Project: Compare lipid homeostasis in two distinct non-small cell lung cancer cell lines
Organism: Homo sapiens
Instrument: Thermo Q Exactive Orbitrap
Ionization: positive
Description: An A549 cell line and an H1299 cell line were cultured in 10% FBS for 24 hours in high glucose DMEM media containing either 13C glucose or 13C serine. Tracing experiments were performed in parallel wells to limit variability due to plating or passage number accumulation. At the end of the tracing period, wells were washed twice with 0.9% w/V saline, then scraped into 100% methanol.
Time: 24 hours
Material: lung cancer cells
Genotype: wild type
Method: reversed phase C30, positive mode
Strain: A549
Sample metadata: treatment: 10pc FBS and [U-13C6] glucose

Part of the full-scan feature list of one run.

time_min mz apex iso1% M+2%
24.07 726.6853 2.4e5 - -
24.10 389.0646 1.1e6 - -
24.10 884.7655 4.7e5 43 -
24.10 942.8827 4.4e5 - -
24.10 750.6895 3.4e5 - -
24.10 795.7078 2.6e5 - -
24.10 927.8663 2.1e5 - -
24.10 1041.9268 2.0e5 - -
24.10 772.6929 2.0e5 - -
24.12 921.8923 1.1e6 58 53
24.12 727.7145 5.9e5 - -
24.12 979.8517 4.3e5 - -
24.12 925.9044 4.3e5 - -
24.12 929.9175 3.6e5 - -
24.12 921.8496 3.2e5 - -
24.12 1026.9557 2.3e5 - -
24.12 882.7561 2.0e5 - -
24.13 926.9060 4.0e5 87 -
24.13 900.7412 2.4e5 - -
24.13 929.8775 2.2e5 - -
24.13 881.7530 2.1e5 - -
24.15 931.9212 2.4e5 - -
24.16 1008.9638 2.7e5 - -
24.16 577.5175 2.7e5 - -
24.16 616.4626 2.6e5 - -
24.17 905.9040 6.2e5 - -
24.17 991.8930 5.7e5 56 86
24.17 577.4478 3.2e5 - -
24.17 580.5295 3.1e5 - -
24.17 606.4686 2.4e5 - -
24.17 433.3305 2.0e5 - -
24.19 881.8914 6.1e5 - -
24.19 907.9122 4.0e5 - -
24.19 924.8984 3.9e5 - -
24.19 953.8363 2.9e5 - -
24.19 588.5554 2.4e5 - -
24.19 709.6126 2.0e5 - -
24.20 962.8751 4.6e5 - -
24.20 757.6992 2.3e5 - -
24.22 955.8440 1.3e6 70 94
24.22 416.3733 8.4e5 - -
24.22 886.9099 2.9e5 54 -
24.22 906.9082 2.8e5 - -
24.22 715.5984 2.1e5 - -
24.22 815.7786 2.0e5 - -
24.22 997.9210 2.0e5 - -
24.23 966.8755 5.9e5 - -
24.23 883.8995 4.3e5 64 72
24.25 827.7801 1.2e6 61 39
24.25 851.8596 9.7e5 74 88
24.25 834.8046 8.6e5 - -
24.25 855.8729 5.5e5 - -
24.25 831.7949 4.2e5 - -
24.25 859.8856 3.9e5 - -
24.26 833.8003 1.0e6 - -
24.26 832.7974 6.0e5 - -
24.26 856.8767 5.0e5 82 57
24.26 882.8972 3.4e5 - -
24.26 788.7226 2.3e5 - -
24.26 1532.3890 2.2e5 78 -
24.28 958.8580 8.2e5 - -
24.28 519.9067 2.1e5 - -
24.30 943.8865 5.6e5 - -
24.30 1057.9661 2.1e5 - -
24.32 724.5285 3.2e5 - -
24.32 502.2929 2.8e5 - -
24.32 816.7179 2.1e5 - -
24.32 695.6939 1.9e5 - -
24.33 577.4479 2.3e5 - -
24.33 548.4263 2.3e5 - -
24.33 505.3031 2.0e5 - -
24.33 483.2719 1.9e5 - -
24.36 944.8899 3.4e5 - -
24.38 928.8327 5.8e5 - -
24.38 432.2742 4.9e5 - -
24.38 467.2623 2.6e5 - -
24.38 327.0779 2.1e5 - -
24.39 945.8957 4.2e5 - -
24.39 1008.8838 2.9e5 - -
24.39 1037.9142 2.2e5 83 -
24.39 679.5752 1.9e5 - -
24.42 719.5751 8.5e5 46 -
24.42 1009.8862 4.8e5 77 -
24.42 1013.9004 3.3e5 - -
24.42 437.3456 2.9e5 - -
24.42 830.7707 2.7e5 - -
24.42 492.4046 2.5e5 - -
24.43 1011.9006 1.0e6 - -
24.43 742.6494 7.5e5 50 -
24.43 921.8523 6.4e5 62 -
24.43 735.5473 6.1e5 60 -
24.43 919.8420 4.6e5 70 -
24.43 999.9288 3.5e5 - -
24.43 839.7895 2.7e5 - -
24.43 815.7354 2.2e5 - -
24.43 1017.9190 2.1e5 - -
24.45 893.8267 1.1e6 - -
24.45 995.9142 6.6e5 - -
24.45 903.8627 4.1e5 69 -
24.45 404.2352 3.9e5 - -
24.45 997.9245 3.4e5 - -
24.45 927.8738 2.5e5 - -
24.45 1044.9504 2.2e5 - -
24.46 987.8894 9.0e5 57 41
24.46 890.8164 5.3e5 61 -
24.46 901.8564 4.4e5 - -
24.46 991.8993 4.3e5 54 92
24.46 978.8487 2.1e5 - -
24.46 664.5100 2.0e5 - -
24.46 929.8805 1.9e5 - -
24.48 923.8595 4.6e5 - -
24.48 726.6861 3.5e5 - -
24.48 918.8440 2.2e5 - -
24.48 1000.8732 2.1e5 - -
24.48 1019.9248 2.0e5 - -
24.49 959.8666 1.1e6 72 57
24.49 894.8308 8.3e5 88 57
24.49 272.2233 2.1e5 - -
24.49 643.6044 1.9e5 - -
24.50 957.8582 1.1e6 - -
24.50 954.8477 5.1e5 89 -
24.50 905.8715 4.1e5 45 57
24.50 646.6297 4.0e5 - -
24.50 996.9168 3.9e5 - -
24.50 899.8490 3.6e5 - -
24.50 902.8591 3.0e5 - -
24.50 763.7031 2.3e5 - -
24.50 962.7355 1.9e5 - -
24.52 892.8262 4.5e5 - -
24.52 998.9240 4.2e5 - -
24.52 971.9088 4.2e5 66 59
24.52 876.8412 3.7e5 - -
24.52 519.4051 3.5e5 - -
24.52 871.8258 2.7e5 - -
24.53 883.8677 2.4e5 - -
24.53 975.9223 2.4e5 - -
24.53 1021.9343 2.1e5 - -
24.55 931.8438 7.9e5 - -
24.55 867.8124 7.9e5 59 55
24.55 864.8012 5.0e5 58 -
24.55 942.8827 3.9e5 - -
24.55 874.8366 3.7e5 - -
24.55 994.9117 3.1e5 - -
24.55 873.8316 2.6e5 - -
24.55 872.8296 2.6e5 - -
24.55 1026.9549 2.6e5 - -
24.55 551.2403 2.2e5 - -
24.55 696.6483 2.1e5 - -
24.56 877.8448 4.9e5 76 78
24.56 875.8376 4.1e5 - -
24.56 881.8600 3.1e5 - -
24.56 797.7231 2.3e5 - -
24.56 776.6850 2.3e5 - -
24.56 697.5890 2.1e5 - -
24.58 461.1934 1.9e5 - -
24.59 838.7856 4.7e5 - -
24.59 1533.3947 4.5e5 51 -
24.59 866.8135 3.2e5 - -
24.59 651.6675 2.6e5 - -
24.59 1040.9260 1.9e5 - -
24.60 841.7960 2.4e5 - -
24.62 715.5985 2.3e5 - -
24.63 1532.3937 4.0e5 - -
24.63 1017.9207 2.0e5 - -
24.65 800.7238 3.0e5 - -
24.65 356.2274 2.1e5 - -
24.66 1234.1407 6.8e5 79 -
24.66 1279.1970 2.3e5 70 -
24.67 815.7791 2.1e5 - -
24.69 674.5916 2.3e5 - -
24.69 772.6927 2.1e5 - -
24.69 609.5929 1.9e5 - -
24.70 542.3383 2.0e5 - -
24.72 947.8678 3.7e5 - -
24.72 897.6548 2.9e5 - -
24.72 1236.1492 2.6e5 - -
24.72 1039.9212 2.4e5 - -
24.72 949.8767 2.2e5 - -
24.72 816.7188 2.0e5 - -
24.73 312.2531 2.7e5 - -
24.73 1041.9273 2.3e5 - -
24.73 973.9208 2.0e5 - -
24.73 330.1626 1.9e5 - -
24.75 961.8851 7.9e5 77 -
24.75 958.8745 4.3e5 - -
24.75 492.3319 2.1e5 - -
24.76 930.8485 8.7e5 75 -
24.76 812.7066 2.0e5 - -
24.77 679.6701 1.9e5 - -
24.79 797.6873 2.3e5 - -
24.80 928.8338 3.5e5 63 -
24.80 953.9353 3.2e5 - -
24.80 724.7274 2.1e5 - -
24.82 815.7789 2.5e5 - -
24.82 791.7353 2.4e5 - -
24.82 651.6668 2.3e5 - -
24.82 928.7730 2.2e5 - -
24.83 943.8977 1.1e6 80 -
24.83 949.9217 9.4e5 48 38
24.83 690.6180 8.6e5 60 -
24.83 912.7966 3.2e5 65 60
24.83 718.6468 2.8e5 - -
24.83 695.6940 2.4e5 - -
24.83 790.5573 2.3e5 - -
24.83 777.7195 2.3e5 - -
24.85 941.8926 8.6e5 81 -
24.85 695.5740 2.8e5 - -
24.86 933.9372 3.7e5 69 -
24.86 606.4684 2.6e5 - -
24.86 955.9418 2.5e5 - -
24.86 381.3836 2.0e5 - -
24.87 223.0636 2.5e5 - -
24.87 894.8075 2.0e5 - -
24.87 608.5604 1.9e5 - -
24.87 490.3845 1.9e5 - -
24.89 925.9095 1.3e6 70 87
24.89 929.9241 9.2e5 61 80
24.89 1026.9554 2.9e5 - -
24.89 405.2266 2.0e5 - -
24.90 907.9170 9.2e5 69 59
24.90 989.9042 3.7e5 - -
24.90 998.9278 3.2e5 - -
24.90 789.6130 2.8e5 - -
24.90 479.3195 2.6e5 - -
24.92 935.9450 2.9e5 - -
24.92 390.0679 2.3e5 - -
24.93 651.6412 2.1e5 - -
24.95 773.6916 2.3e5 - -
24.96 861.8321 1.3e6 82 -
24.96 883.9046 7.7e5 61 63
24.96 860.8302 7.6e5 - -
24.96 887.9192 5.1e5 - -
24.96 911.9329 3.2e5 60 78
24.96 1014.9477 3.1e5 - -
24.96 999.9309 3.0e5 - -
24.96 910.9291 2.6e5 - -
24.96 786.7446 2.4e5 - -
24.96 723.7087 2.0e5 - -
24.96 993.9144 1.9e5 - -
24.97 879.8917 1.2e6 65 70
24.97 859.8251 7.5e5 - -
24.97 889.9260 2.8e5 - -
24.97 724.7292 2.1e5 - -
24.97 635.4890 1.9e5 - -
24.99 799.7389 2.5e5 - -
24.99 408.3106 2.2e5 - -
24.99 269.2586 2.2e5 - -
25.00 1057.9682 2.2e5 - -
25.00 991.9124 2.2e5 - -
25.02 973.9251 2.4e5 - -
25.02 997.9358 2.2e5 - -
25.03 1037.9147 4.7e5 - -
25.03 742.6491 2.2e5 - -
25.03 990.9081 2.1e5 - -
25.05 715.6339 1.9e5 - -
25.06 716.6351 4.6e5 - -
25.06 1035.9066 3.5e5 99 -
25.06 1039.9225 3.3e5 65 -
25.06 1034.9054 2.4e5 - -
25.06 962.7364 2.3e5 - -
25.07 971.9167 2.9e5 - -
25.07 1038.9188 2.7e5 - -
25.07 722.5269 2.6e5 - -
25.07 646.6321 2.5e5 - -
25.07 738.7430 2.3e5 - -
25.07 539.3119 2.1e5 - -
25.07 694.4966 2.0e5 - -
25.09 1010.8965 1.9e5 - -
25.12 1016.9233 3.2e5 - -
25.12 1018.9271 2.2e5 82 97
25.13 1014.9123 5.3e5 - -
25.13 816.7184 2.4e5 - -
25.13 732.5465 2.0e5 - -
25.13 651.6664 1.9e5 - -
25.14 1041.9315 4.3e5 - -
25.14 679.5753 2.9e5 - -
25.14 370.3871 2.6e5 - -
25.14 609.5931 2.5e5 - -
25.14 554.3482 2.1e5 - -
25.16 921.8590 4.9e5 - -
25.16 1017.9250 2.8e5 - -
25.16 929.8867 2.0e5 - -
25.17 466.3797 2.1e5 - -
25.17 705.6613 2.0e5 - -
25.19 776.6849 2.2e5 - -
25.19 461.1934 2.1e5 - -
25.20 1015.9182 7.2e5 - -
25.20 694.7182 1.9e5 - -
25.22 907.8843 2.4e5 - -
25.22 297.2422 2.1e5 - -
25.22 781.6931 2.1e5 - -
25.22 930.8921 2.1e5 - -
25.23 712.6709 5.1e5 - -
25.23 923.8667 4.3e5 63 83
25.23 865.8341 3.1e5 - -
25.23 577.4475 2.8e5 - -
25.23 606.9703 2.1e5 - -
25.23 777.7197 2.0e5 - -
25.24 450.2845 3.9e5 - -
25.24 575.3198 3.7e5 - -
25.24 901.8633 2.1e5 - -
25.26 895.8433 4.6e5 75 70
25.26 903.8702 2.6e5 81 -
25.26 1008.9639 2.4e5 - -
25.27 906.8820 1.9e5 - -
25.29 892.8342 2.4e5 - -
25.29 847.6552 2.0e5 - -
25.29 799.7394 1.9e5 - -
25.30 315.2527 2.0e5 - -
25.31 1057.9664 2.4e5 - -
25.33 566.5501 4.4e5 41 -
25.33 839.8170 2.5e5 - -
25.34 356.2276 2.2e5 - -
25.36 919.8833 2.1e5 - -
25.37 752.7495 2.5e5 - -
25.37 679.6699 2.2e5 - -
25.37 651.6668 2.0e5 - -
25.37 816.7172 2.0e5 - -
25.37 941.8539 2.0e5 - -
25.39 694.6505 3.5e5 - -
25.39 695.6441 3.1e5 56 -
25.39 674.5054 2.4e5 - -
25.39 712.6421 2.0e5 - -
25.40 724.7187 2.2e5 - -
25.41 671.5753 2.5e5 - -
25.41 542.3383 2.1e5 - -
25.43 994.9317 1.9e5 - -
25.44 961.8908 7.0e5 97 -
25.44 958.8799 3.6e5 74 106
25.44 635.4898 3.6e5 - -
25.44 297.2422 2.3e5 - -
25.46 643.6045 2.6e5 - -
25.46 613.5666 2.1e5 - -
25.46 724.7270 2.0e5 - -
25.47 971.9288 3.9e5 - -
25.47 989.9144 3.8e5 - -
25.47 788.7233 2.6e5 - -
25.47 1067.9518 2.1e5 - -
25.49 966.9123 6.3e5 - -
25.49 726.6863 4.8e5 - -
25.49 970.9285 2.5e5 - -
25.49 851.6206 2.2e5 - -
25.49 232.0968 2.1e5 - -
25.49 674.5916 2.0e5 - -
25.49 697.5888 2.0e5 - -
25.50 941.8973 7.5e5 - -
25.50 975.9427 5.1e5 53 62
25.50 417.3766 3.0e5 - -
25.50 795.7085 2.9e5 - -
25.50 606.9702 2.4e5 - -
25.50 709.6123 2.3e5 - -
25.50 279.1590 2.1e5 - -
25.51 973.9354 4.6e5 74 -
25.51 991.9241 3.7e5 75 -
25.51 519.4054 3.2e5 - -
25.51 997.9421 2.4e5 - -
25.51 402.3571 2.0e5 - -
25.53 932.8650 6.9e5 71 -
25.53 815.7358 2.0e5 - -
25.54 990.9190 3.1e5 - -
25.54 972.9312 2.9e5 - -
25.56 830.7705 2.6e5 - -
25.56 696.6479 2.1e5 - -
25.56 797.7229 2.1e5 - -
25.57 955.9463 3.5e5 85 73
25.57 1010.9186 2.4e5 - -
25.57 790.5571 2.2e5 - -
25.58 938.8863 1.2e6 - -
25.58 945.9105 9.6e5 77 -
25.58 943.9035 7.3e5 86 -
25.58 961.9703 2.8e5 - -
25.58 921.7008 2.2e5 - -
25.58 715.6344 2.2e5 - -
25.60 939.8914 1.1e6 61 -
25.60 934.8733 7.0e5 - -
25.60 960.9653 2.5e5 - -
25.61 951.9323 6.7e5 67 76
25.61 942.9008 5.2e5 - -
25.61 548.9284 2.5e5 - -
25.61 791.7350 2.3e5 - -
25.61 695.6937 2.1e5 - -
25.61 958.9595 2.0e5 - -
25.63 906.8482 1.1e6 69 -
25.63 916.8820 9.9e5 - -
25.63 927.9213 8.5e5 72 85
25.63 908.8597 7.8e5 - -
25.63 931.9367 6.8e5 70 72
25.64 915.8794 9.6e5 - -
25.64 959.9610 2.6e5 - -
25.64 1008.9622 2.4e5 - -
25.70 913.9437 2.8e5 - -
25.70 937.9559 2.5e5 - -
25.70 551.2406 2.3e5 - -
25.71 883.8430 1.0e6 66 68
25.71 891.8700 9.5e5 79 -
25.71 901.9041 6.8e5 90 -
25.71 907.9245 5.6e5 54 77
25.71 911.9376 3.7e5 - -
25.71 996.9176 2.3e5 - -
25.71 441.2977 2.0e5 - -
